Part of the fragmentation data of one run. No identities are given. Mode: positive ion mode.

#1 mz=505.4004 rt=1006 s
505.3933 100
496.7632 78
487.3094 49
488.3690 29
497.4781 22
445.3446 14
469.3904 11
447.1907 10
417.2440 7
429.3550 7

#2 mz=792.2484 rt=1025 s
743.1034 100
505.1257 31
757.1991 22
504.2051 13
502.9416 12
430.0490 11
431.0389 11
741.5176 10
447.1590 9
371.1508 9

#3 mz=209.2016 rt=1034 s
191.0953 100
149.0289 66
182.1946 52
167.0416 42
192.1651 13
153.1667 11
124.1638 10
163.1132 9
181.1420 8
151.1964 8

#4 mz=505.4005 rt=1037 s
496.8040 100
487.2881 56
488.3760 35
497.4726 30
447.3575 19
445.1532 17
446.0652 11
473.4088 9
469.2922 8
461.2061 6

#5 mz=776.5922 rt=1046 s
448.3230 100
759.5639 63
758.8019 31
492.3781 29
596.7357 26
740.6268 22
718.6058 18
717.5043 17
656.4780 15
691.4085 14

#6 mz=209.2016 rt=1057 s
191.0957 100
149.1352 77
167.0908 63
182.2332 58
192.1877 19
151.1761 14
163.1741 10
181.2355 7
133.0358 5

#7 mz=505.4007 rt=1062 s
505.3953 100
496.8709 54
487.5483 49
488.3603 16
447.3805 15
497.5811 13
444.9992 9
420.9091 8
470.3369 6
378.6933 6

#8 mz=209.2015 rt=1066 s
191.0644 100
149.0362 51
139.0636 33
167.1189 27
152.1483 16
151.1559 13
192.1432 12
124.1560 9
153.1983 7
177.1323 4

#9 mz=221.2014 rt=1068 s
221.2033 100
203.1271 19
204.0951 9
193.1390 6
161.1246 5
163.1384 3
165.1505 3
179.0277 3
175.1910 2
133.1639 2

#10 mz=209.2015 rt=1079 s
191.0751 100
182.2292 56
149.0348 55
167.0881 40
139.1246 34
153.0659 14
124.1475 10
151.0950 9
135.1084 9
181.0305 7

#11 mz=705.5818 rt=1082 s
184.0736 100
185.0772 26
186.0779 10

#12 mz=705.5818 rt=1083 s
184.0818 100
185.0714 30
687.6431 12
186.0448 10
686.6141 5

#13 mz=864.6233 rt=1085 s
806.6552 100
846.6000 31
726.7399 11
847.6744 11
804.6885 10
679.6989 9
725.6562 8
832.6118 8
805.5936 6
728.6638 6

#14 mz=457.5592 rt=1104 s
121.0241 100
439.1922 4

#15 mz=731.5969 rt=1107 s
184.0737 100
237.0800 73
238.0806 33
185.0773 21
186.0781 6
311.0986 4

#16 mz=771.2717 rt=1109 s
184.0736 100
162.9560 53
711.4347 14
712.4366 7
549.4916 7
185.0771 5

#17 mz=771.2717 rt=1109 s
711.5280 100
712.5105 52
184.0965 7

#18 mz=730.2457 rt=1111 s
681.1517 100
184.0534 30
237.0531 11

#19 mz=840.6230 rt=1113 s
782.6601 100
655.6658 63
755.6789 15
526.3511 7
781.6511 6
804.7589 3

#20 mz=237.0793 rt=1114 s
219.2647 100
104.0602 28
179.1619 21
177.1298 15
191.2006 14
220.1108 12
208.9910 11
195.1172 10
140.1591 10
171.1862 9

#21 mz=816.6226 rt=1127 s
758.6565 100
675.6495 32
799.7934 29
502.4329 16
757.7056 15
631.7339 14
478.3497 6
798.8817 6
780.5774 5
504.3644 5

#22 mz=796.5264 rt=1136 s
184.0735 100
162.9559 26
737.4488 13
575.5036 5
125.0000 3

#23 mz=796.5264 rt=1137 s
737.4644 100
184.0436 9
778.5885 4

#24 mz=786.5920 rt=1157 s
184.0738 100
185.0772 24
186.0780 11
125.0002 4

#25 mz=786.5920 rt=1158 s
184.0301 100
185.0062 25
186.0510 10
727.5652 4

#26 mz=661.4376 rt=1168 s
549.3142 100
605.3770 100
661.4391 40
493.2515 34
437.1888 3

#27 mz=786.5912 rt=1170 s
184.0470 100
743.5080 43
185.0288 27
186.0143 12
367.1880 4
768.7226 3

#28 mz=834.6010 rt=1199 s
184.0523 100
774.5857 24
775.5569 18
773.6484 4

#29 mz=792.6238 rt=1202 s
651.5341 100
774.5634 79
734.6102 38
184.1376 28
478.3278 22
663.7738 19
612.5657 18
733.5497 13
664.5582 10
479.3339 9

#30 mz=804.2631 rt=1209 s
755.2701 100
237.0634 15
754.5579 13

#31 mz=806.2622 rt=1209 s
237.0798 100
239.0763 28
238.0803 26
311.0984 5
163.0609 4

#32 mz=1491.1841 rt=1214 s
943.7168 100
760.6526 68
731.6572 51
774.6932 9
745.6591 3

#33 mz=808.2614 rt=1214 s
237.0799 100
239.0764 66
238.0802 52
184.0735 17
240.0780 13
146.9819 12
264.2690 9
625.5159 8
265.2722 6
313.0975 6

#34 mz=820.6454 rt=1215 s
782.6391 100
184.0241 80
762.6423 42
783.7223 26
761.5994 14
651.7870 4
803.6148 3

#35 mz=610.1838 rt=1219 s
355.0706 100
221.0848 35
285.0103 28
281.0518 24
400.9853 19
149.0452 17
266.9995 16
299.0621 14
239.0956 10
415.0374 9

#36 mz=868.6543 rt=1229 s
810.5920 100
808.6881 13
783.6843 6
504.4152 3

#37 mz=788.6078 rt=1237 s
184.0475 100
185.0697 27
729.5753 10
186.1176 9

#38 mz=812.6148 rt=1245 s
184.0166 100
752.5338 13
753.5344 11
631.6296 6
632.6305 4
185.0131 4

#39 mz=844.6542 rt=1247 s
184.0736 100
502.3290 31
506.3668 11
104.1075 6
160.0094 5
655.2325 5
126.8443 5
541.4786 5
134.1203 4

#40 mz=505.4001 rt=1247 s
447.2889 100
181.0262 25
163.0154 23
413.0722 15
486.4253 15
269.3036 14
111.9872 14
119.8414 14
338.6546 13
503.1939 13

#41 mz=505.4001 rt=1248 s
496.8417 100
447.3475 90
487.3389 75
488.2136 45
497.4761 42
445.3043 21
449.4178 19
446.3195 14
364.2365 13
475.0739 10

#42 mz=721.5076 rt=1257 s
663.3398 100
703.5672 37
704.6729 27
661.5690 20
184.0102 17
465.7762 16
653.5039 14
659.6273 13
223.2603 11
451.4402 11

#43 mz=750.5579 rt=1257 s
184.0738 100
185.0774 24
186.0781 12
125.0000 3

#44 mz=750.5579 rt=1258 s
184.0562 100
185.0147 19
625.5550 16
663.4730 15
626.4946 14
364.2671 7
732.4697 4
186.1534 4

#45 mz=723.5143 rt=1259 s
664.5227 100
663.6033 66
706.6112 16
599.5694 16
705.5989 12
607.5497 5
662.7001 3
704.5957 3

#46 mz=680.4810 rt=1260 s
663.5130 100
662.4037 53
595.1634 16
548.5504 14
623.4929 13
568.2034 12
557.5604 12
535.5364 12
624.2212 10
649.6790 9

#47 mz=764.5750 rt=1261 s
102.1278 100
184.0738 13

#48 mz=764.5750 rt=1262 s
378.2150 100
663.4641 95
746.4579 72
184.1592 62
583.5851 56
404.3185 53
387.4240 51
185.0751 30
747.5946 28
601.4532 27

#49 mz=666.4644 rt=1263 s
498.2763 100
497.2732 95
554.3386 85
553.3354 56
610.4013 34
496.2689 34
441.2104 14
442.2127 12
552.3324 11
609.4014 8

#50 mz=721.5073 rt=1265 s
184.1914 100
185.2204 38
689.5065 35
436.2266 25
490.4887 25
478.3566 21
661.6255 21
425.2988 21
539.5178 20
186.2084 19

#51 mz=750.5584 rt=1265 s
184.0735 100
185.0771 19
186.0774 4
124.9997 3

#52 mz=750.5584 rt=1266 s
184.0509 100
626.6339 35
663.6724 28
609.6443 27
625.6742 21
185.1513 16
732.7910 15
390.4057 14
608.6225 12
691.5265 10

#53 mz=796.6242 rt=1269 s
737.4865 100
184.0207 64
613.4937 15
198.0496 4

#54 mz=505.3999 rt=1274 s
505.4048 100
496.8846 36
488.3443 22
487.4175 22
447.2674 22
497.5089 9
445.2146 8
446.2721 5
407.3497 5
469.3853 4

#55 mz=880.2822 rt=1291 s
237.0799 100
238.0806 26
239.0763 23
311.0988 6
163.0609 5
223.0643 3

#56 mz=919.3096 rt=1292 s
834.6839 100
818.7286 69
492.4153 51
769.7473 43
858.5209 40
768.6150 38
833.7703 35
859.6857 27
900.6072 23
855.5728 21

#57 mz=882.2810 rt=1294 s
237.0797 100
239.0761 56
238.0803 44
240.0770 10
313.0953 5
311.0981 4
163.0608 4
241.0719 4
223.0647 3

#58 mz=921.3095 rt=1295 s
861.7125 100
862.7402 59
903.7699 53
860.6815 48
492.3704 42
820.8820 28
838.5208 25
835.7667 25
839.6094 19
859.8964 18

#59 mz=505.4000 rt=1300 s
497.0273 100
487.4195 58
447.3746 36
445.2594 27
488.3102 26
469.5165 8
446.2130 7
461.4187 7
421.4090 7
357.3608 6

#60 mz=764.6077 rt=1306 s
184.0337 100
185.0233 28
186.0214 8

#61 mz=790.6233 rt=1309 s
184.0318 100
185.0355 25
186.0123 9
747.4708 3

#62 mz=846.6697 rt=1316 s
788.6730 100
787.6282 33
504.4517 15
810.7863 9
828.7253 7
661.6686 7
705.7408 5
811.7408 5
829.6630 5
817.2004 4

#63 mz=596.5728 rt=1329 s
579.5211 100
523.5018 56
578.5437 37
467.3921 29
538.4152 21
536.5354 13
537.5535 11
587.9882 11
563.6935 9
577.7308 8

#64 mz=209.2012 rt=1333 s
191.0602 100
182.2250 62
149.0441 57
166.8914 38
152.1249 31
124.1348 16
153.1981 14
135.1810 7
151.0345 7
111.1420 5

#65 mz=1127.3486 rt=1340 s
1042.7527 100
1069.0632 63
1109.8870 55
509.2851 55
1108.8774 52
779.6476 38
807.8906 33
778.6895 33
1091.9426 30
1011.9850 28

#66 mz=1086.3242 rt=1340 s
1001.6760 100
970.3942 56
1028.5953 54
1037.4586 50
1067.9705 45
1050.2047 43
762.9489 42
1026.5343 40
1050.8699 39
1025.7533 38

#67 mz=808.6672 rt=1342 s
625.5739 100
184.0737 46
749.5665 38
262.2530 35
146.9818 31
624.5654 14
790.4636 7
688.2028 5
280.2639 5
305.1811 5

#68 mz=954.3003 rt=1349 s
237.0797 100
238.0802 25
239.0762 20
311.0986 5
223.0639 5
163.0606 5
207.0686 3

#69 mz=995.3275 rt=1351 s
741.6554 100
742.5461 48
935.6176 25
936.7765 24
977.9408 23
909.9916 21
374.2042 21
796.8350 20
365.2683 15
827.7342 14

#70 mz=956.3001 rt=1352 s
237.0799 100
239.0763 47
238.0804 40
240.0775 8
163.0606 5
311.0985 4
223.0645 4
313.0971 3

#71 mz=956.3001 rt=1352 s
907.3343 100
906.6064 21
237.0631 6
239.0318 3
238.1021 3

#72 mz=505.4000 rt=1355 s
505.3977 100
496.7351 55
487.3274 42
497.4599 27
445.1446 23
488.3433 19
447.2229 5
281.0146 5
422.9999 4
219.1303 4

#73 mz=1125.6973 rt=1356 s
1125.7098 100
1011.5322 31
955.4668 24
1067.6675 12
899.4605 8
772.5822 3
1107.8815 3
771.5435 3
841.4440 2
843.4952 1

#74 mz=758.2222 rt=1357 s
281.0518 100
341.0185 71
299.0622 63
149.0452 55
415.0375 55
221.0848 46
359.0293 46
355.0706 43
225.0433 24
147.0660 19

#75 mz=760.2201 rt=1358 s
281.0518 100
149.0451 79
299.0622 58
221.0848 57
341.0184 56
184.0736 48
282.0523 40
359.0293 36
342.0185 36
415.0372 35

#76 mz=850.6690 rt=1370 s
184.0328 100
791.6816 10
790.6803 9
510.3511 3

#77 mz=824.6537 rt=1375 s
184.0469 100
765.6327 45
683.6564 25
764.5536 7
806.6577 4
807.5700 3

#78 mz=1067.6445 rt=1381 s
955.5199 100
899.4575 98
843.3952 87
787.3319 17
1011.5856 16

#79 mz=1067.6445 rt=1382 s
1011.8586 100
1012.6210 63
956.5504 13
955.5988 12

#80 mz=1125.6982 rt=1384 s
1067.7764 100
1108.9242 63
1107.8126 31
1107.0144 17
836.0449 15
1065.5020 14
1066.5430 13
1011.5314 11
1097.6879 10
1089.8730 9

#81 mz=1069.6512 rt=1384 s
957.5267 100
901.4647 78
845.4021 51
844.3982 33
900.4609 32
956.5244 27
1013.5901 20
789.3382 9
788.3360 8
843.4079 4

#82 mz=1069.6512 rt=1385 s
1013.6578 100
1012.9716 24
957.6156 13
956.6501 4

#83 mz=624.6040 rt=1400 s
568.4106 100
616.1064 62
564.4216 51
607.3242 47
262.2148 40
606.5186 38
339.3099 35
314.2964 27
267.1747 26
253.1905 21

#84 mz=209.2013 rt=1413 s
209.2033 100
191.0607 43
149.0798 32
182.1649 30
167.0494 21
139.1549 16
192.1205 14
124.1318 9
153.1117 7
166.1911 4

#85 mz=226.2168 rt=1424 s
100.1016 100
86.1149 87
166.0670 77
141.1158 55
167.1659 49
208.1036 30
168.1461 19
150.1367 17
123.1246 15
209.1918 12

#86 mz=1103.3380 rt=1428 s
1054.2926 100
1053.5470 21
237.0374 3

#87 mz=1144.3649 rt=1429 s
1063.6361 100
1086.8254 63
1084.6887 63
1106.7898 58
1112.0602 53
799.6686 38
785.4758 31
570.5226 28
441.7459 25
1094.8103 23

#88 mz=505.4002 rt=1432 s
505.3936 100
496.9924 60
487.3521 25
488.3530 15
445.2579 11
447.2195 7
448.4538 7
253.0445 4
461.2815 4
442.8681 4

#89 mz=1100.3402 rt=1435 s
1052.2562 100
1051.6392 15
237.0300 5
830.3521 4
1082.9307 4
1050.6868 4
755.4260 4
756.5391 3

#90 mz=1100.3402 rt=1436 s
1051.3662 100
1050.6145 16
755.5244 15
237.1060 5
829.2133 3

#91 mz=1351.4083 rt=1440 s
1294.2242 100
1185.9993 97
1267.0033 86
1266.1475 85
1332.8964 75
1166.0869 72
1291.8871 70
1307.7888 70
838.4024 70
1293.0144 67

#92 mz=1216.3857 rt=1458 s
1130.9817 100
1157.9320 93
837.9667 88
868.5940 86
1156.0519 84
1178.0927 63
1041.9138 57
1156.9126 57
1067.0997 55
1153.0308 54

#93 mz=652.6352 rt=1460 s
634.5221 100
635.5015 97
594.4615 46
309.1515 26
644.0014 23
297.3302 19
311.3094 19
610.8206 12
521.9724 11
592.5718 11

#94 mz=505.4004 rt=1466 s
496.8557 100
488.2492 70
487.3201 66
445.2298 61
497.5154 60
447.2012 46
253.0574 31
417.3777 18
420.0823 15
470.2329 15

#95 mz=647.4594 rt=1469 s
647.4606 100
441.2929 13
347.1783 4
591.3986 3
442.2965 3
385.2303 2
403.2408 1
189.1645 1
592.4020 1
147.1174 1

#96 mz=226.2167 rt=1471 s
166.0747 100
100.0932 92
86.1137 88
167.2187 59
141.0856 50
208.1143 25
123.1396 20
150.1829 15
209.2021 14
140.1756 7

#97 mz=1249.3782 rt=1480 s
237.0798 100
238.0804 21
239.0765 13
223.0640 12
207.0690 6
163.0602 6
311.0979 5
355.0795 4
1005.5910 4
281.0499 3

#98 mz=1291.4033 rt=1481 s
1232.0101 100
1273.8925 82
1245.5365 79
928.9249 73
1272.9799 70
1236.7025 59
1254.8826 54
909.7807 51
1050.2671 48
935.7641 45

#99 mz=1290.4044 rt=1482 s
1271.7867 100
1205.0283 62
1230.0465 40
1231.9688 36
1160.2412 32
869.5273 28
1230.9778 22
1033.7861 21
1174.9685 18
1273.0009 18

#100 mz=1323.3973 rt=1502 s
237.0797 100
238.0803 16
223.0645 10
239.0752 9
207.0694 8
163.0607 6
225.0413 4
281.0513 3

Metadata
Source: Homo sapiens
MS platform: LTQ Velos ETD
Preparation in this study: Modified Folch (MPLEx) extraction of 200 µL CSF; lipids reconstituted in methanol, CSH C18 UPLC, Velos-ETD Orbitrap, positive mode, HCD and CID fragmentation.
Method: lipidomics LC-MS/MS positive mode
Clinical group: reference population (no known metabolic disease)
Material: cerebrospinal fluid
Study: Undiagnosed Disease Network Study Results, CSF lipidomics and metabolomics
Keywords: metabolomics, lipidomics, rare disease, undiagnosed diseases, cerebrospinal fluid
MassIVE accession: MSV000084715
